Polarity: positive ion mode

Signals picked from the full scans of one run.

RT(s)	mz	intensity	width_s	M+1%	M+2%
174	158.007	2.3e1	5	-	-
174	145.936	1.0e1	3	-	-
175	363.164	1.9e1	2	-	-
175	114.971	1.3e1	9	-	-
175	115.968	1.0e1	8	-	-
175	328.215	1.0e1	4	-	-
176	135.107	2.5e1	2	-	-
176	111.989	1.1e1	3	-	-
177	117.937	1.1e1	5	-	-
178	141.964	3.4e1	6	-	-
178	112.017	1.2e1	13	-	-
178	145.929	1.1e1	7	-	-
179	229.161	2.0e1	3	-	-
179	235.067	1.5e1	4	-	-
180	110.021	1.3e1	8	-	-
181	112.963	1.3e1	7	-	-
182	112.021	1.4e1	5	-	-
182	130.016	1.1e1	5	-	-
183	114.975	1.6e1	11	-	-
183	206.052	1.4e1	3	-	-
184	111.021	2.8e1	16	-	-
185	231.176	2.9e1	3	-	-
186	115.965	1.0e1	4	-	-
187	265.159	2.1e1	2	-	-
188	117.940	1.2e1	8	-	-
189	229.157	2.8e1	7	-	-
189	130.011	9.1e0	8	-	-
190	186.962	3.1e1	28	-	-
190	111.022	4.2e1	6	-	-
192	146.066	2.7e1	3	-	-
192	143.966	1.0e1	4	-	-
192	112.019	9.1e0	3	-	-
193	593.208	2.1e1	2	-	-
193	406.143	4.2e1	3	-	-
193	483.046	3.1e1	2	-	-
193	442.021	1.6e1	3	-	-
193	165.055	1.4e1	3	-	-
194	177.060	1.2e1	3	-	-
194	113.062	9.1e0	3	-	-
194	599.163	2.2e1	3	-	-
195	267.139	1.7e1	4	-	-
195	102.013	1.1e1	5	-	-
196	562.252	3.6e1	3	-	-
196	743.214	1.3e1	6	-	-
198	773.223	1.7e1	2	-	-
199	169.057	1.6e1	3	-	-
199	156.970	9.1e0	7	-	-
200	265.163	3.9e1	3	-	-
200	209.161	1.8e1	3	-	-
200	261.148	1.6e1	3	-	-
200	114.973	1.1e1	3	-	-
200	102.018	1.0e1	5	-	-
201	115.967	1.6e1	5	-	-
202	141.964	3.4e1	13	-	-
203	114.093	1.6e1	4	-	-
203	102.015	1.1e1	4	-	-
204	599.169	3.4e1	6	-	-
205	117.937	9.1e0	3	-	-
206	182.981	1.1e1	4	-	-
206	100.510	1.0e1	5	-	-
206	186.963	3.3e1	19	-	-
207	141.962	3.4e1	12	-	-
207	112.020	1.5e1	7	-	-
208	115.971	1.0e1	6	-	-
208	158.010	2.0e1	5	-	-
209	130.973	4.2e1	3	-	-
210	583.179	1.8e1	2	-	-
212	114.976	9.1e0	6	-	-
212	110.020	1.0e1	8	-	-
213	342.188	2.1e1	3	-	-
213	102.018	1.2e1	2	-	-
213	334.041	5.2e1	3	-	-
213	743.213	3.6e1	2	-	-
213	127.078	2.4e1	4	-	-
214	439.200	1.8e1	3	-	-
214	114.970	9.1e0	8	-	-
214	457.120	2.9e1	5	-	-
215	102.013	1.0e1	5	-	-
216	634.071	4.7e1	4	-	-
216	608.619	4.8e1	2	72	-
216	681.074	3.0e1	2	-	-
216	597.147	2.9e1	3	-	-
216	145.935	1.7e1	12	-	-
216	924.132	1.6e1	2	-	-
216	580.702	1.5e1	3	-	-
217	1215.218	4.3e1	3	-	-
217	338.552	2.0e1	4	-	-
217	675.088	1.2e1	3	-	-
217	436.180	5.0e1	7	-	-
217	439.188	1.4e1	3	-	-
218	159.970	1.1e1	6	-	-
218	111.021	3.5e1	12	-	-
218	141.962	2.9e1	7	-	-
218	158.007	2.4e1	9	-	-
219	130.008	1.1e1	3	-	-
219	177.062	4.6e1	4	-	-
219	727.213	2.3e1	3	-	-
221	452.174	1.5e1	3	-	-
221	128.955	4.5e1	17	-	-
221	171.996	9.8e0	6	-	-
222	130.970	4.7e1	23	-	-
222	147.047	1.1e1	5	-	-
222	401.166	4.8e1	3	-	-
222	436.182	3.5e1	3	-	-
222	114.976	1.0e1	3	-	-
223	743.206	3.7e1	3	-	-
223	102.018	1.4e1	3	-	-
224	100.511	1.0e1	5	-	-
225	667.849	1.2e1	4	-	-
226	112.018	1.4e1	15	-	-
226	115.966	1.3e1	7	-	-
226	130.014	1.1e1	9	-	-
226	743.214	4.2e1	6	-	-
226	117.941	9.1e0	7	-	-
227	141.965	3.4e1	7	-	-
227	452.175	2.5e1	3	-	-
227	112.959	1.0e1	4	-	-
227	265.158	3.1e1	4	-	-
228	607.611	4.8e1	6	-	-
228	1163.307	3.1e1	3	-	-
228	609.130	2.2e1	4	-	-
228	634.555	1.7e1	5	36	-
229	158.009	2.8e1	11	-	-
229	159.975	1.0e1	5	-	-
230	186.964	2.0e1	8	-	-
230	388.258	1.0e1	2	-	-
231	608.618	2.9e1	5	55	-
231	158.003	1.6e1	5	-	-
231	1184.299	1.5e1	2	-	-
231	635.075	5.2e1	3	-	-
231	245.192	5.2e1	4	-	-
231	338.552	3.8e1	3	-	-
231	634.572	1.9e1	5	32	-
232	318.045	1.8e1	4	-	-
232	339.549	1.0e1	5	-	-
232	600.118	4.1e1	3	-	-
232	601.106	1.8e1	3	-	-
233	592.118	2.9e1	2	-	-
233	773.221	1.0e1	6	-	-
233	130.011	1.0e1	7	-	-
234	757.209	2.9e1	3	-	-
234	1175.328	1.6e1	3	-	-
235	385.129	3.5e1	3	-	-
235	403.156	1.1e1	4	-	-
235	633.148	4.6e1	4	40	-
235	447.104	2.0e1	4	-	-
235	1245.254	1.5e1	4	-	-
236	1277.262	3.8e1	3	-	-
236	1272.233	2.2e1	3	-	-
236	663.080	2.1e1	4	-	-
236	333.045	3.3e1	3	-	-
236	516.143	1.8e1	3	-	-
237	758.225	1.9e1	4	-	-
237	154.999	9.1e0	4	-	-
238	115.972	1.4e1	5	-	-
238	159.968	9.2e0	6	-	-
239	186.961	3.5e1	5	-	-
239	582.172	4.5e1	7	-	-
240	159.973	1.1e1	5	-	-
240	158.004	2.2e1	6	-	-
241	443.136	2.4e1	3	-	-
241	112.018	1.9e1	8	-	-
242	128.958	3.6e1	4	-	-
242	102.015	1.1e1	7	-	-
242	653.310	3.3e1	4	-	-
242	115.969	1.1e1	4	-	-
243	619.085	1.7e1	4	-	-
243	416.239	1.6e1	3	-	-
243	111.989	1.5e1	7	-	-
243	130.009	9.8e0	10	-	-
243	452.233	3.0e1	3	-	-
244	186.964	3.3e1	4	-	-
244	596.178	1.7e1	4	-	-
244	728.215	3.0e1	4	-	-
245	1408.208	2.9e1	2	53	-
245	1295.237	1.8e1	3	-	-
245	436.017	3.6e1	2	-	-
245	701.103	3.4e1	3	48	-
245	733.064	2.7e1	3	-	-
246	788.247	2.3e1	2	-	-
246	593.157	1.5e1	4	-	-
247	151.047	3.5e1	4	-	-
247	481.108	3.0e1	4	-	-
247	329.062	1.0e1	4	-	-
248	159.105	2.0e1	7	-	-
248	114.971	1.2e1	3	-	-
249	619.075	3.7e1	4	-	-
249	957.149	1.0e1	3	-	-
249	591.614	3.7e1	2	-	-
249	310.037	3.0e1	4	-	-
249	445.122	2.1e1	3	-	-
249	1185.241	1.5e1	3	-	-
249	691.992	1.4e1	3	-	-
250	587.150	5.1e1	4	40	-
250	610.268	3.1e1	4	-	-
250	659.098	1.8e1	5	-	-
250	331.558	1.6e1	4	-	-
250	900.147	1.0e1	2	-	-
250	664.083	4.8e1	4	53	-
250	128.954	3.9e1	13	-	-
